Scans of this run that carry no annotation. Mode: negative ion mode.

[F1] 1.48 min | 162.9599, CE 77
56.995 100, 61.988 40, 78.919 31, 59.985 26, 122.967 25
140.978 22, 120.046 20, 121.052 11, 60.993 11, 92.064 10

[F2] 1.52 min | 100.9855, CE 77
56.995 100, 60.993 68, 61.988 31, 84.951 5, 71.011 3
100.986 2

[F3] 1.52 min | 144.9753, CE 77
99.926 100, 56.995 79, 61.988 33, 60.993 22, 100.926 17
100.985 8, 101.924 4, 101.980 3, 71.011 2, 67.066 2

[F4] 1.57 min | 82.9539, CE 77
82.954 100, 66.959 18

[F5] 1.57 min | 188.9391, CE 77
59.985 100, 56.995 78, 188.939 25, 82.954 4, 99.926 3
114.965 3, 71.011 2, 100.985 2, 162.960 2, 60.988 1
80.011 1

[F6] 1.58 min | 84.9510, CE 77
84.951 100, 68.956 18

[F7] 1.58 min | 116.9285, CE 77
116.928 100, 99.926 87, 60.993 15, 100.926 13, 72.969 5
73.029 5, 89.014 2, 61.988 2, 92.066 1, 73.950 1

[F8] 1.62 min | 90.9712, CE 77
90.971 100, 74.990 53, 75.962 29, 59.967 24, 65.014 13
59.013 6, 50.942 4

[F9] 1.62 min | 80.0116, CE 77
61.988 100, 63.962 97, 60.993 94, 74.971 88

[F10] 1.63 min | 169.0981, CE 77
61.988 100, 82.954 52, 81.953 38, 84.951 34, 169.098 15
92.066 7, 73.036 5

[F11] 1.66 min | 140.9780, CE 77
78.919 100, 74.994 62, 97.931 31, 56.995 23, 98.061 14
60.993 13, 92.066 11, 113.935 11, 114.010 7, 61.988 7
115.935 7, 86.967 6, 54.894 6, 56.047 6

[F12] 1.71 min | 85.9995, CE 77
68.956 100, 86.000 68, 81.060 6

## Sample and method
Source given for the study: Mus musculus
Acquired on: Thermo Q Exactive Orbitrap
Run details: chromatography: HILIC; Merck SeQuant ZIC-pHILIC (150 x 2.1mm,5um); material: Feces
Project: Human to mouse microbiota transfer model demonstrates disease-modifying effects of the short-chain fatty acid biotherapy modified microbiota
